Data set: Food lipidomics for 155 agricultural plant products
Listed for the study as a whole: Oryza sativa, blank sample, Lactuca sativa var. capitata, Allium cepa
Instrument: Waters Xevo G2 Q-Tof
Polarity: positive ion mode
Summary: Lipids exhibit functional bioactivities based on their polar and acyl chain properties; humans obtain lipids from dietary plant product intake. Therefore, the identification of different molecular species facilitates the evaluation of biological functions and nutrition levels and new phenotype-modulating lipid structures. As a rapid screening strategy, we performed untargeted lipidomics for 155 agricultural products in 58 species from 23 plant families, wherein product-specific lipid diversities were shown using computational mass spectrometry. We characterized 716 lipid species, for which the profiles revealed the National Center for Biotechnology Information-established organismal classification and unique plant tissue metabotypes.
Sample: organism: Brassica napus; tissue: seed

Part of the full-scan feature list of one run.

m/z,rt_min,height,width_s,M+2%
1160.0677,11.95,8.9e2,3,-
1015.9325,11.95,6.6e2,11,-
207.1626,11.95,6.3e2,6,-
1117.0072,11.95,6.2e2,5,-
226.1817,11.95,4.6e2,17,-
1174.0660,11.95,3.9e2,4,-
421.3191,11.96,4.5e2,8,-
984.8991,11.96,4.5e2,3,-
1087.9811,11.96,3.3e2,6,-
822.7568,11.97,7.1e2,7,-
1196.1199,11.98,1.4e3,7,-
449.3349,11.98,1.1e3,7,-
1042.8430,11.98,9.3e2,4,-
477.3599,11.98,8.8e2,4,-
768.6836,11.98,6.4e2,4,-
130.0491,11.98,5.0e2,2,-
166.9583,11.98,4.7e2,3,-
327.0827,11.98,4.2e2,9,-
837.7603,11.98,3.3e2,9,-
519.2877,11.99,7.8e2,5,-
1012.9166,11.99,5.2e2,4,-
130.1600,11.99,5.1e2,4,-
267.1480,11.99,4.4e2,16,-
836.7651,11.99,3.7e2,5,-
1018.9640,12.00,7.7e2,3,-
226.1764,12.00,7.5e2,8,-
1014.9412,12.01,1.0e3,3,-
309.2281,12.01,9.6e2,13,-
199.1701,12.01,6.4e2,8,-
421.3246,12.01,3.7e2,3,-
371.3143,12.02,7.5e2,5,-
128.1078,12.02,4.8e2,4,-
851.7698,12.02,4.5e2,2,-
400.3366,12.02,4.5e2,5,-
384.3455,12.02,3.8e2,6,-
1114.0049,12.02,3.2e2,4,-
117.0891,12.03,4.7e2,3,-
187.1250,12.03,4.2e2,5,-
199.1666,12.03,3.2e2,3,-
1074.0275,12.04,4.9e2,6,-
810.7403,12.04,3.2e2,3,-
1196.1068,12.05,4.9e2,3,-
1047.9658,12.05,4.4e2,3,-
768.7097,12.05,3.7e2,5,-
1033.9765,12.05,6.7e2,5,-
400.3578,12.05,4.2e2,3,-
252.1857,12.05,3.5e2,4,-
1058.9835,12.06,1.1e3,7,-
450.3218,12.06,5.7e2,3,-
517.2809,12.06,4.8e2,3,-
445.4073,12.06,3.6e2,2,-
251.1871,12.07,2.0e3,3,-
1014.9260,12.07,1.2e3,4,-
1058.9932,12.07,1.1e3,2,-
171.1299,12.07,9.0e2,2,-
405.2562,12.07,4.3e2,6,-
182.1932,12.07,3.9e2,8,-
372.3214,12.07,3.4e2,2,-
207.1561,12.07,7.3e2,5,-
338.3411,12.07,6.9e2,4,-
1017.9541,12.07,6.6e2,3,-
119.0899,12.07,6.6e2,2,-
327.0841,12.07,6.0e2,2,-
130.0483,12.07,4.8e2,2,-
102.0884,12.07,4.7e2,3,-
1073.9758,12.07,4.3e2,1,-
1094.9617,12.07,3.8e2,2,-
1110.0241,12.08,4.6e2,3,-
899.7817,12.08,4.1e2,1,-
329.0030,12.08,3.1e2,5,-
371.3120,12.08,1.1e3,4,-
824.7597,12.08,4.9e2,7,-
478.3695,12.08,4.8e2,2,-
517.3069,12.08,4.2e2,3,-
156.1138,12.08,4.0e2,6,-
848.7608,12.09,6.2e2,1,-
421.3275,12.09,4.7e2,2,-
1005.9460,12.09,4.7e2,2,-
900.8012,12.09,3.4e2,2,-
100.0761,12.09,7.8e2,2,-
1016.9338,12.09,5.8e2,4,-
393.2955,12.09,5.5e2,3,-
167.0315,12.09,5.3e2,2,-
416.3722,12.09,4.7e2,2,-
164.9564,12.09,4.6e2,4,-
1045.9949,12.09,4.3e2,3,-
163.1317,12.09,4.0e2,2,-
127.1147,12.09,3.1e2,5,-
399.3414,12.09,1.4e3,3,-
182.1870,12.09,4.4e2,3,-
418.2489,12.09,4.3e2,4,-
157.1330,12.09,3.8e2,16,-
422.2863,12.09,3.6e2,3,-
808.7315,12.09,3.6e2,2,-
130.0531,12.09,3.5e2,3,-
1013.9208,12.10,6.2e2,2,-
237.1667,12.10,5.9e2,6,-
338.3357,12.10,5.7e2,2,-
1010.8992,12.10,4.0e2,2,-
794.7280,12.10,3.3e2,2,-
